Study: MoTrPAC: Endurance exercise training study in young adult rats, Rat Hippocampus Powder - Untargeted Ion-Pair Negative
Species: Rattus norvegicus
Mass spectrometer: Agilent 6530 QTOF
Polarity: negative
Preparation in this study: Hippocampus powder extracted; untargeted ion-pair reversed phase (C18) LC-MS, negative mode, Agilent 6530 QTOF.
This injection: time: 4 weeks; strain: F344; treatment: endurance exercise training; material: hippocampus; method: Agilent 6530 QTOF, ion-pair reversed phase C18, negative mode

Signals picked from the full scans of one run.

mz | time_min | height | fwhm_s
1075.037 | 6.73 | 1.9e3 | 7
822.973 | 6.73 | 1.9e3 | 5
650.958 | 6.73 | 1.8e3 | 7
484.958 | 6.73 | 1.8e3 | 8
1069.021 | 6.73 | 1.3e3 | 4
398.941 | 6.73 | 1.2e3 | 4
461.046 | 6.73 | 1.2e3 | 9
666.055 | 6.73 | 1.1e3 | 7
994.983 | 6.73 | 1.1e3 | 5
558.999 | 6.75 | 4.9e3 | 8
925.007 | 6.75 | 4.3e3 | 6
940.975 | 6.75 | 2.4e3 | 8
1134.968 | 6.75 | 1.6e3 | 9
570.955 | 6.75 | 1.2e3 | 7
752.995 | 6.76 | 2.5e3 | 9
1119.001 | 6.76 | 1.9e3 | 8
477.016 | 6.76 | 1.6e3 | 10
672.942 | 6.76 | 1.5e3 | 8
1060.933 | 6.76 | 1.3e3 | 9
1136.939 | 6.76 | 1.3e3 | 6
970.926 | 6.76 | 1.3e3 | 5
574.967 | 6.76 | 1.3e3 | 7
948.944 | 6.76 | 1.2e3 | 7
59.016 | 6.76 | 1.1e3 | 12
341.005 | 6.78 | 2.4e3 | 7
678.959 | 6.78 | 1.6e3 | 8
1044.964 | 6.78 | 1.5e3 | 9
866.936 | 6.78 | 1.4e3 | 8
768.957 | 6.78 | 1.3e3 | 7
776.932 | 6.78 | 1.3e3 | 9
350.979 | 6.78 | 1.2e3 | 9
1017.972 | 6.80 | 1.2e3 | 15
844.099 | 6.81 | 5.4e3 | 4
694.066 | 6.81 | 4.7e3 | 3
1039.099 | 6.81 | 3.2e3 | 6
688.053 | 6.81 | 2.9e3 | 4
770.062 | 6.81 | 2.6e3 | 4
490.090 | 6.81 | 2.6e3 | 5
860.063 | 6.81 | 1.9e3 | 4
635.993 | 6.81 | 1.6e3 | 3
1032.074 | 6.81 | 1.2e3 | 8
598.048 | 6.83 | 5.9e3 | 5
927.115 | 6.83 | 5.4e3 | 5
1174.170 | 6.83 | 4.4e3 | 7
1158.202 | 6.83 | 4.1e3 | 4
995.137 | 6.83 | 3.9e3 | 4
1099.126 | 6.83 | 3.4e3 | 3
522.054 | 6.83 | 3.2e3 | 4
895.171 | 6.83 | 2.8e3 | 5
318.077 | 6.83 | 2.6e3 | 7
588.089 | 6.83 | 2.2e3 | 4
943.076 | 6.83 | 1.8e3 | 6
949.097 | 6.83 | 1.7e3 | 3
1190.136 | 6.83 | 1.7e3 | 7
1192.138 | 6.83 | 1.7e3 | 6
1096.131 | 6.83 | 1.5e3 | 12
1062.186 | 6.85 | 5.0e3 | 11
905.133 | 6.85 | 3.8e3 | 6
755.102 | 6.85 | 3.2e3 | 13
841.094 | 6.85 | 3.0e3 | 6
1130.203 | 6.85 | 3.0e3 | 7
1170.159 | 6.85 | 3.0e3 | 6
1000.143 | 6.85 | 2.7e3 | 13
986.189 | 6.85 | 2.5e3 | 11
343.995 | 6.85 | 2.1e3 | 26
691.062 | 6.85 | 2.0e3 | 13
580.121 | 6.85 | 2.0e3 | 7
1103.246 | 6.85 | 1.7e3 | 5
921.097 | 6.85 | 1.7e3 | 4
1092.255 | 6.85 | 1.7e3 | 6
534.008 | 6.85 | 1.6e3 | 6
1178.763 | 6.85 | 1.6e3 | 8
1056.172 | 6.85 | 1.6e3 | 8
843.090 | 6.85 | 1.6e3 | 9
1066.225 | 6.85 | 1.6e3 | 6
177.035 | 6.85 | 1.5e3 | 8
1116.231 | 6.85 | 1.5e3 | 5
1084.163 | 6.85 | 1.3e3 | 4
735.054 | 6.85 | 1.3e3 | 9
1148.179 | 6.85 | 1.2e3 | 6
1170.783 | 6.86 | 3.9e3 | 6
1114.236 | 6.86 | 3.4e3 | 9
1122.771 | 6.86 | 2.9e3 | 8
1040.203 | 6.86 | 2.5e3 | 10
254.079 | 6.86 | 2.5e3 | 7
143.047 | 6.86 | 2.5e3 | 10
666.075 | 6.86 | 2.2e3 | 9
508.102 | 6.86 | 2.2e3 | 13
1181.771 | 6.86 | 1.8e3 | 4
1064.184 | 6.86 | 1.6e3 | 5
1038.201 | 6.86 | 1.3e3 | 8
1159.791 | 6.88 | 4.9e3 | 5
325.991 | 6.88 | 3.0e3 | 11
920.244 | 6.88 | 2.7e3 | 7
1084.775 | 6.88 | 2.5e3 | 6
1133.763 | 6.88 | 2.0e3 | 7
741.040 | 6.88 | 1.6e3 | 9
1073.786 | 6.90 | 4.4e3 | 6
998.145 | 6.90 | 4.1e3 | 11
166.018 | 6.90 | 3.1e3 | 9
